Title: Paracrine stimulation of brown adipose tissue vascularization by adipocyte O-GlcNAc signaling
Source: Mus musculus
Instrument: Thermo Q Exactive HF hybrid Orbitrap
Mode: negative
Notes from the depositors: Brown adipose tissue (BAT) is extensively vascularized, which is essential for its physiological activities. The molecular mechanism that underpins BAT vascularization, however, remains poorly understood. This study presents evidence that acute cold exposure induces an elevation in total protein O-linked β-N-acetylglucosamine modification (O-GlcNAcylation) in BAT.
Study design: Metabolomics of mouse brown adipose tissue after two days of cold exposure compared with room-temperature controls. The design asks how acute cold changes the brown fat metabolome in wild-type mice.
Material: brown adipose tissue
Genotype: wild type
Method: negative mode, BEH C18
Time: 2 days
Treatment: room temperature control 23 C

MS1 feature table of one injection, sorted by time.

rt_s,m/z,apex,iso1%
618,269.131,6.3e4,-
618,468.182,6.0e4,-
618,279.949,5.8e4,-
618,284.255,4.9e4,-
618,421.187,4.8e4,-
618,187.098,4.7e4,-
618,405.268,4.3e4,-
618,282.549,3.9e4,-
618,692.622,3.3e4,-
618,832.513,3.2e4,-
618,183.033,2.7e4,-
618,70.815,2.7e4,-
618,209.067,2.7e4,-
618,260.015,2.5e4,-
618,836.585,2.3e4,-
618,140.035,2.2e4,-
618,786.532,2.2e4,-
618,187.061,2.0e4,-
618,215.010,2.0e4,-
618,183.103,2.0e4,-
618,393.285,1.9e4,-
618,833.612,1.8e4,-
618,154.051,1.8e4,-
618,85.030,1.6e4,-
618,151.051,1.4e4,-
618,399.251,1.8e5,-
618,704.339,1.4e5,-
618,508.340,8.9e4,-
618,302.985,7.3e4,-
618,82.817,7.2e4,-
618,142.092,5.3e4,-
618,305.082,4.1e4,-
618,566.293,3.8e4,-
618,772.327,3.3e4,-
618,469.266,3.2e4,-
618,804.615,2.9e4,-
618,167.024,2.4e4,-
618,115.004,1.3e4,-
618,162.983,1.3e4,-
618,167.035,1.2e4,-
